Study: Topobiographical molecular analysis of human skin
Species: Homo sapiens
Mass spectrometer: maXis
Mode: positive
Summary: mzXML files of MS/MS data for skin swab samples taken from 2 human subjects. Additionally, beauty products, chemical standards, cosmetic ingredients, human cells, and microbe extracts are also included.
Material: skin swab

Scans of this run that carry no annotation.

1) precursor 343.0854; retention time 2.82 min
strong (>30%): 163.074 181.048
medium (5-30%): 105.032 140.048 164.076 182.051 199.056 325.090 341.193
weak (<5%): 99.043

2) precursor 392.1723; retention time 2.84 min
strong (>30%): 260.148
medium (5-30%): 118.039 160.059 172.061 173.069 186.075 195.103 251.045 261.150 291.077

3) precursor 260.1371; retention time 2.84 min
strong (>30%): 119.032 160.059 245.133
medium (5-30%): 97.096 106.040 133.049 172.060 188.054 207.130 227.120

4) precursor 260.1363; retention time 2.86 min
strong (>30%): 127.108 160.060
medium (5-30%): 109.100 119.037 195.094 201.105 227.121 227.161 242.142 245.140

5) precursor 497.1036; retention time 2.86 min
strong (>30%): 181.047
medium (5-30%): 153.052 182.050 199.058 325.090 343.100
weak (<5%): 110.035 140.044 326.088 495.184

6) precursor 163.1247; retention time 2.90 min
strong (>30%): 107.069
medium (5-30%): 89.058 101.093 105.032 106.032 108.071
weak (<5%): 106.871 128.057 131.049 147.126

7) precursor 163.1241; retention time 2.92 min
strong (>30%): 101.095 105.032 107.068
medium (5-30%): 89.058 108.072 110.049 113.965 116.964 137.093 145.120

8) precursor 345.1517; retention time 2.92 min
strong (>30%): 185.113
medium (5-30%): 105.030 137.057 163.073
weak (<5%): 164.075 186.116 295.131

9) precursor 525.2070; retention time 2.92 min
strong (>30%): 137.059 327.155 365.133 366.133
medium (5-30%): 181.045 189.089 267.155 295.130 328.154 345.169

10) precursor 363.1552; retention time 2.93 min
strong (>30%): 98.973 122.034 137.060 163.076 164.076 282.092 295.125 327.156 363.154
medium (5-30%): 105.032

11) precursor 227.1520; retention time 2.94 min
strong (>30%): 109.099 127.111 133.099 151.110 191.142 209.150
medium (5-30%): 121.099 123.079 125.093 169.117

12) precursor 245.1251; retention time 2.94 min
strong (>30%): 125.094 171.100 189.111 227.125
medium (5-30%): 131.039 135.076 191.106 219.089 228.128 229.133

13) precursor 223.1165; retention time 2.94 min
strong (>30%): 163.131 214.119 219.084
medium (5-30%): 105.066 134.063 160.074 164.133 205.126 215.126 221.080

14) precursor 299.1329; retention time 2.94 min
strong (>30%): 107.084 129.053 135.079
medium (5-30%): 91.053 111.042 130.056 136.081 147.063 165.074 177.089

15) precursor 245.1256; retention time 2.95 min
strong (>30%): 125.095 171.099 189.110 227.126
medium (5-30%): 107.082 153.087 172.101 181.118 190.113 237.099

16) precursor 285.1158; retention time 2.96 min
strong (>30%): 105.029 114.090 121.063 121.105 133.102 147.061 206.118 214.086 219.090 261.099

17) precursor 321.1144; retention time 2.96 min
strong (>30%): 123.042 127.073 147.040 165.017 165.053 167.032 197.043
medium (5-30%): 104.060 153.064 243.121

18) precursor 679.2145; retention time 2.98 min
strong (>30%): 337.102 365.132
medium (5-30%): 338.107 366.137 367.138
weak (<5%): 167.074 220.105 369.169 574.148 665.642

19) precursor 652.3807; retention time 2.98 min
strong (>30%): 337.101
medium (5-30%): 227.937 307.146 309.166 338.103 339.113
weak (<5%): 137.060 218.126 233.068 573.657

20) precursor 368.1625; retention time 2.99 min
strong (>30%): 236.137 366.137
medium (5-30%): 136.049 148.049 162.058 185.113 218.126 237.142 365.132 365.197

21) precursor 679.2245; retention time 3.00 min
strong (>30%): 337.101 365.132
medium (5-30%): 167.069 248.135 338.104 366.136 367.141 367.205 600.193 635.140

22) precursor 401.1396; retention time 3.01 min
strong (>30%): 156.053 167.068 217.084 272.148 299.086 323.120 330.108 351.121 383.146 384.147

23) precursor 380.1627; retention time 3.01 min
strong (>30%): 248.137
medium (5-30%): 149.055 150.064 249.141
weak (<5%): 121.063 310.086

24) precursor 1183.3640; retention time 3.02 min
strong (>30%): 603.202 604.205
medium (5-30%): 441.150 605.205
weak (<5%): 266.103 311.090 419.172 440.135 442.156 890.805

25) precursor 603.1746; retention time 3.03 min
strong (>30%): 245.068 415.161
medium (5-30%): 209.046 227.058 228.059 246.069 263.076 416.165 433.170
weak (<5%): 210.049

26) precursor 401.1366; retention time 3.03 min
strong (>30%): 211.092
medium (5-30%): 212.094 229.082 383.161 399.189 399.316
weak (<5%): 156.055 191.071 193.068 237.096

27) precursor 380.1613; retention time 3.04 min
strong (>30%): 171.099 172.102 189.110
medium (5-30%): 97.102 125.094 126.098 149.058 173.103 190.113 248.140

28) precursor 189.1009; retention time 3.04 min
strong (>30%): 125.094 171.099
medium (5-30%): 97.099 107.084 126.098 135.078 153.092 172.103
weak (<5%): 91.053 109.098

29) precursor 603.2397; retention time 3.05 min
strong (>30%): 227.058 245.066 415.162
medium (5-30%): 209.048 263.077 265.142 365.133 416.165 417.165 433.174

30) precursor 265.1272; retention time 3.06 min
strong (>30%): 115.050 144.053 167.069 173.055 205.082 209.114 217.082
medium (5-30%): 197.048 231.139 249.151

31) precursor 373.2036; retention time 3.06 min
strong (>30%): 193.156 211.168
medium (5-30%): 109.099 119.083 135.115 175.146 212.171
weak (<5%): 107.082 123.079 137.094

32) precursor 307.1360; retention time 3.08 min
strong (>30%): 105.070 289.134 305.129
medium (5-30%): 99.083 127.107 148.047 195.111 201.109 247.085 287.102

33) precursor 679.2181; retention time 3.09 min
strong (>30%): 337.102 365.133
medium (5-30%): 137.060 150.064 178.979 338.103 351.168 366.137
weak (<5%): 133.059 492.305

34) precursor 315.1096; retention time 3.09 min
strong (>30%): 105.032 107.048 149.058
medium (5-30%): 105.067 121.064 147.081 155.102 177.092 187.110 220.109

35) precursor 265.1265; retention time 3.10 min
strong (>30%): 209.117 229.144
medium (5-30%): 121.061 121.103 135.075 167.108 217.081 230.139 249.145 263.124

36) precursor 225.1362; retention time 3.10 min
strong (>30%): 207.134
medium (5-30%): 127.073 149.094 151.108 169.121 189.125 195.100 208.136 209.154 223.130

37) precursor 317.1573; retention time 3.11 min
strong (>30%): 105.032 107.048 149.058
medium (5-30%): 106.034 121.063 176.111 177.086 281.152 315.108 315.163

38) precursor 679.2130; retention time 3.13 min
strong (>30%): 337.103 365.132
medium (5-30%): 338.109 366.136 367.139
weak (<5%): 177.056 181.047 196.073 275.086 368.031

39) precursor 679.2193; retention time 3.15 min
strong (>30%): 337.101 365.133 366.139
medium (5-30%): 225.101 338.107 365.193 367.153 367.203 496.478 658.551

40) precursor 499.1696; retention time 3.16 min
strong (>30%): 247.061 337.103 338.104 496.183 496.694
medium (5-30%): 298.146 316.164 343.105 395.113 432.128

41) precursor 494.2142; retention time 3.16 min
strong (>30%): 107.047 133.063 297.145 315.157
medium (5-30%): 105.067 108.049 165.090 191.104 298.151 316.159

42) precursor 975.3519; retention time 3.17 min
strong (>30%): 499.190 500.197
medium (5-30%): 107.050 181.048 289.075 315.155 316.160 496.179 503.119 734.787

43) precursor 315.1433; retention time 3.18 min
strong (>30%): 105.032 107.047 133.062 149.058
medium (5-30%): 105.066 108.051 134.069 150.060 177.089 313.157

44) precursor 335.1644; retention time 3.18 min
strong (>30%): 105.034 107.048 123.119 149.057 150.062 156.048 161.019 172.060 228.033 253.012

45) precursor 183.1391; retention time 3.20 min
strong (>30%): 156.136
medium (5-30%): 97.964 109.063 123.043 142.042 146.067 157.141 163.021 167.092 181.048

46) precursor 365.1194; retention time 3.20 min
strong (>30%): 156.136 183.147 185.112 205.130 243.098 363.173
medium (5-30%): 163.131 175.054 197.021 286.099

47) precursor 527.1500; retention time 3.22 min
strong (>30%): 181.048
medium (5-30%): 125.058 140.044 153.052 182.050 185.078 199.056 325.090 343.100
weak (<5%): 110.033

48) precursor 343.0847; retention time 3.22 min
strong (>30%): 105.032 163.073
medium (5-30%): 149.058 150.061 150.985 164.075 181.047 211.090 265.013 283.024

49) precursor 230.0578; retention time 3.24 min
strong (>30%): 105.031 149.058 211.094
medium (5-30%): 106.036 150.062 160.988 179.003 197.010 207.059 212.098

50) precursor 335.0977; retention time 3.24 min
strong (>30%): 149.058 150.063 230.068 333.166
medium (5-30%): 105.033 137.993 146.072 202.163 238.057 333.195

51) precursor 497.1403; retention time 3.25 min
strong (>30%): 151.037 185.079 295.078 313.088
medium (5-30%): 125.057 152.039 153.054 154.061 155.063 169.049

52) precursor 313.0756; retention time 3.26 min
strong (>30%): 149.058
medium (5-30%): 105.033 107.048 147.119 151.037 167.069 169.048 279.137 295.087 311.181

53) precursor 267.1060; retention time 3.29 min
strong (>30%): 101.058 109.059 139.074 152.085 157.085 190.065 231.142 245.045 247.081 265.135

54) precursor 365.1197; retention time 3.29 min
strong (>30%): 140.115 195.100 211.074 229.115 243.101 251.122 252.184 309.164 345.170 363.178

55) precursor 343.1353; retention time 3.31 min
strong (>30%): 105.032 163.073
medium (5-30%): 91.050 106.036 113.094 161.092 164.077 194.062 243.139 341.179

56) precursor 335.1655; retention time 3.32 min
strong (>30%): 149.057 150.060
medium (5-30%): 105.029 178.076 210.049 224.105 229.106 232.080 235.000 279.125

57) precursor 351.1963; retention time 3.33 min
strong (>30%): 151.039 168.999 235.091 299.120 323.116 333.191 334.201 349.135 349.159 349.198

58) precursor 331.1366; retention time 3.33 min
strong (>30%): 149.057
medium (5-30%): 105.033 150.062 151.071 157.065 211.067 255.098 285.107 287.126 288.127

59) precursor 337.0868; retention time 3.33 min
strong (>30%): 335.181
medium (5-30%): 139.004 147.078 181.087 206.069 207.135 211.059 276.165 297.113 317.179

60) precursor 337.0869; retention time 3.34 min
strong (>30%): 335.180
medium (5-30%): 105.070 111.084 165.050 179.099 242.123 254.104 295.093 322.170 335.220

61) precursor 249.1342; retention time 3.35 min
strong (>30%): 97.064 103.048 117.074 135.096 137.023 159.075 199.049 201.079 219.115 247.135

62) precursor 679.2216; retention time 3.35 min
strong (>30%): 337.102 365.134
medium (5-30%): 199.116 251.125 261.105 327.129 338.106 361.171 366.139 677.366

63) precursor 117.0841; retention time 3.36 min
strong (>30%): 89.057 115.049
medium (5-30%): 90.064 101.010 105.035 109.038

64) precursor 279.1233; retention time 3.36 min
strong (>30%): 211.073 225.087 232.166 237.089
medium (5-30%): 119.085 143.087 189.075 190.069 233.166 238.102

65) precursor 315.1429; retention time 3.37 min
strong (>30%): 149.057 211.073 279.135
medium (5-30%): 105.032 150.062 177.090 225.089 237.087 280.140 297.145

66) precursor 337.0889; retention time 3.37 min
strong (>30%): 335.181
medium (5-30%): 181.049 197.012 207.046 217.089 221.103 283.023 285.154 313.113 318.100

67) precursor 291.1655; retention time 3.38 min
strong (>30%): 201.110
medium (5-30%): 111.042 129.053 183.100 202.113 273.166
weak (<5%): 101.059 274.169

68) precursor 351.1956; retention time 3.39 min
strong (>30%): 129.047 173.045 201.111 226.995 235.091 271.123 273.167 274.175 275.171 349.196

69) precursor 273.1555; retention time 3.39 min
strong (>30%): 111.041 129.052 149.057 183.099 201.108
medium (5-30%): 101.057 147.064 150.061 169.085 202.112

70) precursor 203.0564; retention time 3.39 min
strong (>30%): 111.042 129.052 201.109
medium (5-30%): 101.058 112.045 147.063 183.072 183.100
weak (<5%): 130.058 155.104

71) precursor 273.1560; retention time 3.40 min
strong (>30%): 111.042 129.053 201.111
medium (5-30%): 101.058 139.001 147.063 149.057 165.091 183.099 202.113

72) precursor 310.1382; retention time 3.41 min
strong (>30%): 111.043 201.110 273.168 291.178
medium (5-30%): 101.058 129.053 202.113 274.170 292.181
weak (<5%): 275.078

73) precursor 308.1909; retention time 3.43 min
strong (>30%): 201.111 273.165
medium (5-30%): 101.059 111.043 129.053 183.100 184.104 229.088 274.173 306.197

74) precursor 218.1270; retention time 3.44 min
strong (>30%): 201.110
medium (5-30%): 111.043 129.054 130.055 183.097 202.114
weak (<5%): 131.034 134.943 147.061 171.086

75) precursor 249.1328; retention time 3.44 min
strong (>30%): 111.048 117.067 149.057 156.053 182.137 185.006 203.038 229.067 230.100 231.102

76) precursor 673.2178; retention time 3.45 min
strong (>30%): 151.038 181.047 313.091
medium (5-30%): 163.076 314.091 327.155 331.147 343.102 471.188 666.365

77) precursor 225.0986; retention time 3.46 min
strong (>30%): 223.092
medium (5-30%): 109.061 123.078 127.073 133.095 149.058 153.084 207.096 207.138 209.120

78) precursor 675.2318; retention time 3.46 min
strong (>30%): 151.037 313.089
medium (5-30%): 137.058 152.038 163.072 169.047 314.092 327.157 337.105 365.134

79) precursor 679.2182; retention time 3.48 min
strong (>30%): 337.101 365.133
medium (5-30%): 181.047 289.089 339.117 366.137 371.106
weak (<5%): 135.045 338.106 663.279

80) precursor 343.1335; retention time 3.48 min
strong (>30%): 105.032 163.073
medium (5-30%): 106.071 155.109 164.076 165.075 217.162 247.136 258.094 287.115

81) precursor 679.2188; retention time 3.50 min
strong (>30%): 337.102 365.133 366.136
medium (5-30%): 267.047 334.170 335.181 338.106 365.192 668.322
weak (<5%): 220.049

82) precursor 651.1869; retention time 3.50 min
strong (>30%): 337.103 338.103
medium (5-30%): 307.161 335.176 339.106 384.201 476.123 482.687 540.656 625.945

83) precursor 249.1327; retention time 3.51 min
strong (>30%): 97.966 161.064 187.029 188.069 191.053 216.103 233.129 237.101 239.108 247.084

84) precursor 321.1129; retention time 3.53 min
strong (>30%): 173.066 207.134 221.029 224.981 235.967 268.159 276.020 277.094 297.170 311.111

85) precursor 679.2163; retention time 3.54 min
strong (>30%): 337.101 365.135 366.138
medium (5-30%): 225.106 335.178 338.105 357.138 367.140 488.949 633.216

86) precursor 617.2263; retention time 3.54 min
strong (>30%): 107.048 131.050 339.117 365.128 383.652 421.221 614.192 614.242 614.749 615.248

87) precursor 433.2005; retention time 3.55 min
strong (>30%): 107.048 131.047 307.167 361.177
medium (5-30%): 133.059 145.060 187.109 213.122 308.169 349.178

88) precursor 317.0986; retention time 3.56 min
strong (>30%): 105.031 149.058
medium (5-30%): 107.046 132.994 145.098 150.061 177.089 229.091 267.086 315.175

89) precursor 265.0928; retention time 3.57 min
strong (>30%): 115.052 145.064 173.059 205.083 217.085
medium (5-30%): 102.045 190.061 203.068 206.086 235.096

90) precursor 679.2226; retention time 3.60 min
strong (>30%): 337.102 365.133 366.136
medium (5-30%): 338.105 367.134
weak (<5%): 232.054 286.069 337.051 409.040 543.331

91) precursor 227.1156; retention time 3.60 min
strong (>30%): 135.115 163.110 181.120 209.115
medium (5-30%): 109.098 127.075 136.114 149.057 164.114 207.138

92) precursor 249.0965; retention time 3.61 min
strong (>30%): 107.050 111.042 111.118 187.075 187.113 189.123 197.099 213.112 233.117 245.112

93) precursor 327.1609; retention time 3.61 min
strong (>30%): 123.115 125.095 168.086 186.062 188.115 202.115 285.276 293.216 323.217 325.199

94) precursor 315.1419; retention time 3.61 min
strong (>30%): 105.032 107.047 149.058
medium (5-30%): 105.070 123.044 133.063 150.060 177.089 191.107 313.158

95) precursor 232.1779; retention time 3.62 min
strong (>30%): 106.084 171.135
medium (5-30%): 105.030 107.085 127.110 172.138 179.001 204.079 214.178 224.105

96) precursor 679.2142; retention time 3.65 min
strong (>30%): 337.102 365.134 366.136
medium (5-30%): 91.051 338.110 365.193
weak (<5%): 367.142 540.563 547.310 662.046

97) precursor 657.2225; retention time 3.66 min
strong (>30%): 181.047 343.097
medium (5-30%): 107.047 182.052 183.051 199.056 321.141 339.159 363.158 365.137

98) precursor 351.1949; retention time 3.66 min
strong (>30%): 177.059 349.155 349.193
medium (5-30%): 119.083 181.047 183.099 251.059 275.125 277.118 349.300

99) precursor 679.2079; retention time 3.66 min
strong (>30%): 337.102 365.132
medium (5-30%): 102.065 337.189 338.105 365.191 366.134 367.137
weak (<5%): 390.238 399.908

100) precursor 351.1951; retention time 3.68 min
strong (>30%): 109.059 121.063 162.058 189.158 191.064 213.109 232.083 241.153 263.093 349.196

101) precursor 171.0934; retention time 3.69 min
strong (>30%): 95.085 137.094 155.106
medium (5-30%): 95.048 107.081 109.102 111.076 119.083 156.110 169.085

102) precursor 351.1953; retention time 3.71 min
strong (>30%): 349.157 349.198
medium (5-30%): 121.063 191.110 197.012 223.050 239.071 251.120 263.046 305.196

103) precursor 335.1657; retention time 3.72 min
strong (>30%): 149.057 150.061 236.071 315.192
medium (5-30%): 109.063 171.105 179.009 205.125 246.103 296.064

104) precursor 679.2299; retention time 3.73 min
strong (>30%): 337.103 365.133
medium (5-30%): 213.051 338.102 365.193 366.137
weak (<5%): 277.055 335.180 337.199 507.109

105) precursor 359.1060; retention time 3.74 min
strong (>30%): 105.031 163.074
medium (5-30%): 107.049 164.075 193.118 321.204
weak (<5%): 155.110 209.048 237.159 302.057

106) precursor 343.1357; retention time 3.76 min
strong (>30%): 105.032 163.074
medium (5-30%): 164.076 193.157 211.165 293.208 311.217
weak (<5%): 74.914 184.082 275.199

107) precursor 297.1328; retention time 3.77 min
strong (>30%): 177.089 211.075 223.072 237.089 279.135 280.141
medium (5-30%): 179.109 199.072 209.118 251.105

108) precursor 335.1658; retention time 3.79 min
strong (>30%): 105.031 149.059 150.060 333.170
medium (5-30%): 152.067 221.124 249.100 294.036 332.170 333.199

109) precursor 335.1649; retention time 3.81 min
strong (>30%): 149.057 150.061 333.202
medium (5-30%): 106.035 151.067 187.119 201.107 235.164 277.144 314.049

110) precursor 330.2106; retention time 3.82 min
strong (>30%): 149.058
medium (5-30%): 105.032 167.106 183.075 209.121 231.109 257.032 275.198 280.001 295.189

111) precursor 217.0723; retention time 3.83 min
strong (>30%): 105.030 135.117 145.064 146.038 153.128 163.110 197.009 197.118 201.108

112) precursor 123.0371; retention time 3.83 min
strong (>30%): 105.032
medium (5-30%): 106.035

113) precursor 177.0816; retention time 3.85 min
strong (>30%): 105.032
medium (5-30%): 106.036 123.043 147.030 165.041 170.049 175.142
weak (<5%): 107.035 160.082 161.999

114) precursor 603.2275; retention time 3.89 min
strong (>30%): 365.134
medium (5-30%): 261.106 366.136 367.140
weak (<5%): 219.053 223.992 262.110 333.132 365.192 409.169

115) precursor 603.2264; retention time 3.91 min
strong (>30%): 365.133
medium (5-30%): 119.081 178.998 229.151 261.105 271.029 337.098 356.227 366.138 470.789

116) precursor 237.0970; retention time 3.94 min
strong (>30%): 105.031 163.073 197.012 220.128
medium (5-30%): 121.059 131.055 133.098 148.073 155.058 232.080

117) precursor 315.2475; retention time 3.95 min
strong (>30%): 105.032 149.058
medium (5-30%): 118.083 150.063 212.199 213.199 219.095 313.156
weak (<5%): 153.094 269.068

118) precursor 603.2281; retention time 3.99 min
strong (>30%): 365.134
medium (5-30%): 261.106 366.138
weak (<5%): 262.114 367.140 368.142 369.205 377.191 433.091
